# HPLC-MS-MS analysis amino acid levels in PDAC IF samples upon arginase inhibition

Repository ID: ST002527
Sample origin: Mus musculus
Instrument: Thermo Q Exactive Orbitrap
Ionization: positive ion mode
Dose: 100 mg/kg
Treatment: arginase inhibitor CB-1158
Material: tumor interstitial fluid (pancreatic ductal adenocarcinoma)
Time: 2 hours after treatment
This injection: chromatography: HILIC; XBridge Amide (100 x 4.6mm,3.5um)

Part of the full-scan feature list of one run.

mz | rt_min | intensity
84.0573 | 5.92 | 9.5e4
393.2647 | 5.92 | 3.9e4
486.2952 | 5.92 | 3.8e4
303.2277 | 5.92 | 3.3e4
401.3116 | 5.94 | 2.5e5
202.9618 | 5.94 | 6.2e4
186.9879 | 5.94 | 5.5e4
404.2058 | 5.94 | 5.1e4
96.0555 | 5.94 | 4.0e4
247.0089 | 5.94 | 3.6e4
343.2586 | 5.97 | 5.1e5
452.3131 | 5.97 | 1.6e5
111.0552 | 5.97 | 1.1e5
381.2144 | 5.97 | 5.3e4
113.0709 | 5.97 | 4.9e4
344.2789 | 5.99 | 6.4e5
462.2975 | 5.99 | 4.2e5
444.3678 | 5.99 | 2.1e5
476.2536 | 5.99 | 1.8e5
271.2741 | 5.99 | 1.2e5
460.2784 | 5.99 | 9.1e4
356.2790 | 5.99 | 3.9e4
468.3683 | 5.99 | 3.7e4
466.3523 | 5.99 | 3.5e4
390.3208 | 5.99 | 3.2e4
279.6466 | 6.02 | 6.0e4
221.1696 | 6.02 | 5.6e4
462.3213 | 6.02 | 4.0e4
442.3521 | 6.04 | 3.0e5
124.0834 | 6.04 | 1.6e5
302.3047 | 6.04 | 1.6e5
228.1592 | 6.04 | 9.3e4
366.2628 | 6.04 | 6.3e4
124.3342 | 6.04 | 3.8e4
418.2428 | 6.04 | 3.6e4
229.1990 | 6.04 | 3.2e4
212.1180 | 6.06 | 7.7e5
342.2633 | 6.06 | 3.3e5
302.2143 | 6.06 | 2.7e5
460.2936 | 6.06 | 2.0e5
348.2738 | 6.06 | 1.2e5
288.1598 | 6.06 | 7.9e4
416.2670 | 6.06 | 5.9e4
479.3330 | 6.06 | 5.7e4
424.2818 | 6.06 | 5.6e4
161.9926 | 6.06 | 5.1e4
104.1069 | 6.06 | 4.6e4
440.3364 | 6.09 | 3.8e5
304.2227 | 6.09 | 2.7e5
131.0814 | 6.09 | 1.4e5
339.2404 | 6.09 | 1.3e5
492.7707 | 6.09 | 9.5e4
438.3204 | 6.09 | 9.3e4
284.1254 | 6.09 | 7.8e4
436.2808 | 6.09 | 6.6e4
438.7807 | 6.09 | 4.7e4
240.0276 | 6.09 | 3.6e4
418.2644 | 6.09 | 3.4e4
245.0993 | 6.11 | 1.6e5
423.2135 | 6.11 | 1.4e5
344.2639 | 6.11 | 1.1e5
144.1746 | 6.11 | 1.0e5
261.0732 | 6.11 | 1.0e5
161.0919 | 6.11 | 9.4e4
240.2320 | 6.11 | 9.3e4
439.1932 | 6.11 | 8.4e4
323.2662 | 6.11 | 7.3e4
470.7567 | 6.11 | 6.9e4
274.2374 | 6.11 | 6.5e4
407.2401 | 6.11 | 5.5e4
286.2122 | 6.11 | 5.2e4
448.7445 | 6.11 | 4.8e4
394.2256 | 6.11 | 4.1e4
223.1173 | 6.11 | 3.7e4
258.2791 | 6.11 | 3.4e4
288.2529 | 6.11 | 3.4e4
300.1988 | 6.13 | 6.0e5
250.0933 | 6.13 | 4.8e5
416.3364 | 6.13 | 3.8e5
218.9430 | 6.13 | 3.2e5
300.2893 | 6.13 | 2.8e5
468.3439 | 6.13 | 2.6e5
234.9169 | 6.13 | 1.4e5
410.2660 | 6.13 | 1.0e5
315.2636 | 6.13 | 6.5e4
269.2221 | 6.13 | 5.7e4
300.9458 | 6.13 | 5.4e4
321.1962 | 6.13 | 5.0e4
220.9412 | 6.13 | 4.6e4
316.9196 | 6.13 | 4.2e4
395.1668 | 6.13 | 3.7e4
388.2687 | 6.16 | 3.9e5
440.3130 | 6.16 | 3.3e5
335.2212 | 6.16 | 2.5e5
414.3210 | 6.16 | 1.8e5
412.3049 | 6.16 | 1.8e5
340.2475 | 6.16 | 1.7e5
330.2495 | 6.16 | 1.6e5
434.1806 | 6.16 | 1.5e5
476.2760 | 6.16 | 1.5e5
372.2736 | 6.16 | 1.4e5
328.2478 | 6.16 | 1.3e5
492.2485 | 6.16 | 1.3e5
452.2765 | 6.16 | 1.2e5
337.2368 | 6.16 | 1.2e5
326.2170 | 6.16 | 9.8e4
475.2889 | 6.16 | 8.6e4
186.9952 | 6.16 | 8.5e4
490.2906 | 6.16 | 8.1e4
317.1891 | 6.16 | 7.9e4
455.1094 | 6.16 | 7.8e4
316.1961 | 6.16 | 6.4e4
436.1863 | 6.16 | 5.9e4
456.3154 | 6.16 | 5.4e4
290.2328 | 6.16 | 5.2e4
272.1964 | 6.16 | 4.5e4
319.2263 | 6.16 | 4.4e4
137.9434 | 6.16 | 4.0e4
403.2301 | 6.16 | 3.5e4
236.9151 | 6.16 | 3.2e4
316.2477 | 6.18 | 5.2e5
138.9382 | 6.18 | 2.4e5
386.2893 | 6.18 | 2.2e5
202.9691 | 6.18 | 2.1e5
388.3051 | 6.18 | 2.0e5
146.0187 | 6.18 | 1.9e5
319.1148 | 6.18 | 1.6e5
430.3382 | 6.18 | 1.5e5
298.1855 | 6.18 | 1.0e5
382.2582 | 6.18 | 1.0e5
424.3267 | 6.18 | 1.0e5
372.2851 | 6.18 | 9.9e4
338.2317 | 6.18 | 8.7e4
459.3512 | 6.18 | 7.9e4
212.1643 | 6.18 | 7.0e4
477.2454 | 6.18 | 6.8e4
165.1133 | 6.18 | 5.1e4
347.1463 | 6.18 | 4.9e4
181.0195 | 6.18 | 4.6e4
376.9317 | 6.18 | 4.4e4
412.2899 | 6.18 | 4.3e4
118.8299 | 6.18 | 4.2e4
388.2540 | 6.18 | 3.7e4
244.2268 | 6.18 | 3.6e4
296.9273 | 6.18 | 3.3e4
104.9922 | 6.21 | 5.7e5
384.2739 | 6.21 | 2.4e5
266.1960 | 6.21 | 2.3e5
274.1833 | 6.21 | 2.1e5
288.2278 | 6.21 | 1.3e5
203.1389 | 6.21 | 1.1e5
337.1255 | 6.21 | 9.4e4
288.1779 | 6.21 | 9.0e4
443.3218 | 6.21 | 8.0e4
409.1827 | 6.21 | 7.2e4
253.1909 | 6.21 | 6.8e4
183.1127 | 6.21 | 6.3e4
198.0103 | 6.21 | 6.2e4
250.9563 | 6.21 | 4.8e4
268.1308 | 6.21 | 4.8e4
286.2484 | 6.21 | 4.5e4
360.9579 | 6.21 | 4.3e4
260.2219 | 6.21 | 4.3e4
252.1567 | 6.21 | 4.3e4
451.3372 | 6.21 | 4.0e4
321.1514 | 6.21 | 3.9e4
266.9303 | 6.21 | 3.7e4
301.1867 | 6.21 | 3.5e4
284.9720 | 6.21 | 3.2e4
217.1045 | 6.21 | 3.2e4
314.2321 | 6.23 | 5.2e5
289.2231 | 6.23 | 3.9e5
246.2062 | 6.23 | 3.5e5
259.1763 | 6.23 | 2.0e5
168.1130 | 6.23 | 1.5e5
478.3993 | 6.23 | 9.2e4
416.3226 | 6.23 | 9.1e4
239.0788 | 6.23 | 7.7e4
231.1701 | 6.23 | 6.6e4
354.9852 | 6.23 | 5.1e4
302.2323 | 6.23 | 4.6e4
174.1851 | 6.26 | 2.1e5
358.2694 | 6.26 | 9.7e4
152.0705 | 6.26 | 6.3e4
127.0501 | 6.26 | 6.0e4
269.1260 | 6.26 | 4.3e4
181.0362 | 6.26 | 4.2e4
172.9723 | 6.28 | 3.1e5
188.9461 | 6.28 | 3.0e5
158.8430 | 6.28 | 2.3e5
156.8451 | 6.28 | 2.2e5
300.2776 | 6.28 | 1.9e5
312.2165 | 6.28 | 1.4e5
487.2350 | 6.28 | 1.2e5
142.8691 | 6.28 | 1.1e5
275.0677 | 6.28 | 9.7e4
486.8146 | 6.28 | 7.9e4
208.1443 | 6.28 | 7.6e4
156.9983 | 6.28 | 7.4e4
232.9933 | 6.28 | 7.4e4
481.1943 | 6.28 | 6.3e4
366.2845 | 6.28 | 6.3e4
217.0194 | 6.28 | 5.8e4
190.9443 | 6.28 | 3.4e4
490.2707 | 6.30 | 4.7e5
358.2581 | 6.30 | 2.4e5
468.2569 | 6.30 | 2.1e5
262.2011 | 6.30 | 1.8e5
360.2739 | 6.30 | 1.4e5
482.2847 | 6.30 | 1.3e5
154.0861 | 6.30 | 9.7e4
479.2487 | 6.30 | 9.1e4
241.2035 | 6.30 | 8.6e4
241.9597 | 6.30 | 4.3e4
367.1051 | 6.30 | 3.5e4
230.2111 | 6.30 | 3.5e4
251.0484 | 6.30 | 3.3e4
331.1512 | 6.33 | 8.0e5
122.0811 | 6.33 | 6.1e5
389.2042 | 6.33 | 3.1e5
287.1252 | 6.33 | 2.4e5
299.1386 | 6.33 | 2.1e5
369.1073 | 6.33 | 2.0e5
155.1541 | 6.33 | 1.7e5
329.1489 | 6.33 | 1.2e5
336.2161 | 6.33 | 1.2e5
300.2165 | 6.33 | 1.0e5
353.1335 | 6.33 | 8.7e4
113.0344 | 6.33 | 8.3e4
154.0497 | 6.33 | 7.8e4
325.1181 | 6.33 | 4.9e4
325.0805 | 6.33 | 4.5e4
355.2471 | 6.33 | 4.3e4
422.1946 | 6.33 | 4.1e4
243.9578 | 6.33 | 3.7e4
457.7938 | 6.35 | 5.2e5
243.0985 | 6.35 | 3.2e5
116.7936 | 6.35 | 2.9e5
472.7986 | 6.35 | 1.4e5
101.0953 | 6.35 | 1.4e5
124.9997 | 6.35 | 1.3e5
494.8106 | 6.35 | 1.2e5
89.0573 | 6.35 | 1.0e5
350.1631 | 6.35 | 8.7e4
450.7866 | 6.35 | 8.4e4
89.0590 | 6.35 | 8.0e4
101.0936 | 6.35 | 7.6e4
140.0106 | 6.35 | 7.2e4
483.2620 | 6.35 | 6.7e4
121.0502 | 6.35 | 6.2e4
387.2018 | 6.35 | 5.9e4
117.0444 | 6.35 | 5.7e4
458.7826 | 6.35 | 5.5e4
287.2327 | 6.35 | 5.5e4
265.0795 | 6.35 | 5.2e4
101.0924 | 6.35 | 5.1e4
187.1076 | 6.35 | 5.0e4
354.1697 | 6.35 | 5.0e4
241.0928 | 6.35 | 4.7e4
337.1420 | 6.35 | 4.6e4
158.9958 | 6.35 | 4.0e4
481.1605 | 6.35 | 3.2e4
409.1980 | 6.37 | 4.7e5
467.5347 | 6.37 | 1.3e5
323.0653 | 6.37 | 8.2e4
317.2105 | 6.37 | 7.9e4
83.0630 | 6.37 | 6.8e4
466.8158 | 6.37 | 6.3e4
491.1471 | 6.37 | 4.9e4
217.0494 | 6.37 | 4.5e4
129.0657 | 6.37 | 3.3e4
203.0317 | 6.37 | 3.3e4
388.2687 | 6.40 | 6.5e5
168.0654 | 6.40 | 5.3e5
197.0395 | 6.40 | 3.5e5
332.2427 | 6.40 | 3.5e5
418.1753 | 6.40 | 2.6e5
335.2213 | 6.40 | 2.4e5
420.1916 | 6.40 | 2.3e5
170.0810 | 6.40 | 2.3e5
477.2335 | 6.40 | 2.2e5
393.2246 | 6.40 | 1.8e5
429.2944 | 6.40 | 1.6e5
150.0548 | 6.40 | 1.5e5
147.0762 | 6.40 | 1.4e5
419.1822 | 6.40 | 1.3e5
140.8712 | 6.40 | 1.0e5
214.1587 | 6.40 | 7.1e4
226.0476 | 6.40 | 6.0e4
216.1592 | 6.40 | 5.6e4
263.0315 | 6.40 | 5.2e4
440.1816 | 6.40 | 4.8e4
256.1178 | 6.40 | 4.5e4
251.0773 | 6.40 | 4.3e4
286.2009 | 6.42 | 4.9e5
476.2282 | 6.42 | 3.8e5
117.1134 | 6.42 | 3.0e5
239.1751 | 6.42 | 2.1e5
223.0580 | 6.42 | 2.0e5
153.0900 | 6.42 | 1.7e5
306.2384 | 6.42 | 1.1e5
423.1531 | 6.42 | 9.8e4
140.1078 | 6.42 | 6.7e4
155.0870 | 6.42 | 5.7e4
198.1487 | 6.42 | 3.5e4
245.0994 | 6.45 | 1.3e5
261.0732 | 6.45 | 9.6e4
274.2011 | 6.45 | 7.0e4
440.1576 | 6.45 | 4.9e4
308.2427 | 6.45 | 4.8e4
248.1855 | 6.45 | 4.1e4
167.0736 | 6.45 | 3.5e4
315.1335 | 6.47 | 4.1e5
218.0334 | 6.47 | 2.0e5
456.1318 | 6.47 | 1.9e5
206.0772 | 6.47 | 1.6e5
410.3372 | 6.47 | 1.0e5
180.1591 | 6.47 | 8.8e4
372.2848 | 6.47 | 8.4e4
209.1646 | 6.47 | 6.4e4
430.3386 | 6.47 | 5.8e4
440.2456 | 6.47 | 5.4e4
247.1075 | 6.47 | 5.4e4
224.0876 | 6.47 | 4.6e4
223.1173 | 6.47 | 4.3e4
278.9552 | 6.49 | 5.6e5
150.0582 | 6.49 | 3.4e5
208.1112 | 6.49 | 2.5e5
240.0653 | 6.49 | 2.4e5
297.9905 | 6.49 | 2.2e5
188.0139 | 6.49 | 2.0e5
185.0211 | 6.49 | 1.9e5
262.9818 | 6.49 | 1.8e5
339.0170 | 6.49 | 1.6e5
183.0612 | 6.49 | 1.6e5
265.1785 | 6.49 | 1.4e5
333.1438 | 6.49 | 1.3e5
172.0400 | 6.49 | 1.2e5
339.2748 | 6.49 | 1.2e5
376.9314 | 6.49 | 1.1e5
225.0717 | 6.49 | 1.1e5
213.9341 | 6.49 | 1.0e5
360.9578 | 6.49 | 1.0e5
429.3175 | 6.49 | 9.5e4
316.2338 | 6.49 | 9.5e4
354.9408 | 6.49 | 8.8e4
393.2467 | 6.49 | 7.1e4
86.0599 | 6.49 | 6.7e4
182.0257 | 6.49 | 6.6e4
214.9626 | 6.49 | 5.8e4
301.1176 | 6.49 | 5.7e4
436.9439 | 6.49 | 5.4e4
338.9667 | 6.49 | 5.3e4
215.9313 | 6.49 | 4.5e4
379.9930 | 6.49 | 4.0e4
208.0635 | 6.49 | 4.0e4
254.9108 | 6.49 | 4.0e4
409.2200 | 6.49 | 3.8e4
280.9534 | 6.49 | 3.7e4
245.0424 | 6.49 | 3.6e4
238.9874 | 6.49 | 3.4e4
104.9922 | 6.52 | 7.6e5
218.9430 | 6.52 | 5.2e5
199.0010 | 6.52 | 4.8e5
380.2552 | 6.52 | 4.2e5
196.9521 | 6.52 | 4.2e5
294.9289 | 6.52 | 4.0e5
163.1327 | 6.52 | 3.5e5
202.9690 | 6.52 | 3.1e5
158.0123 | 6.52 | 2.0e5
234.9169 | 6.52 | 1.9e5
122.9643 | 6.52 | 9.3e4
260.0440 | 6.52 | 8.0e4
382.2708 | 6.52 | 7.7e4
98.9748 | 6.52 | 7.4e4
220.9411 | 6.52 | 6.8e4
300.9459 | 6.52 | 6.7e4
184.0454 | 6.52 | 6.0e4
316.9198 | 6.52 | 5.6e4
287.1960 | 6.52 | 5.5e4
259.0600 | 6.52 | 5.4e4
197.9603 | 6.52 | 4.8e4
330.2266 | 6.52 | 4.7e4
236.9151 | 6.52 | 4.6e4
284.9720 | 6.52 | 4.6e4
250.2011 | 6.52 | 4.2e4
418.2112 | 6.52 | 4.1e4
256.9733 | 6.52 | 4.0e4
154.1588 | 6.52 | 4.0e4
206.0272 | 6.52 | 3.5e4
300.2275 | 6.52 | 3.2e4
270.8847 | 6.52 | 3.1e4
128.0705 | 6.54 | 3.6e5
145.0971 | 6.54 | 3.3e5
478.1964 | 6.54 | 2.9e5
171.1552 | 6.54 | 2.6e5
129.1021 | 6.54 | 2.5e5
426.3206 | 6.54 | 1.3e5
170.1121 | 6.54 | 1.0e5
172.1952 | 6.54 | 1.0e5
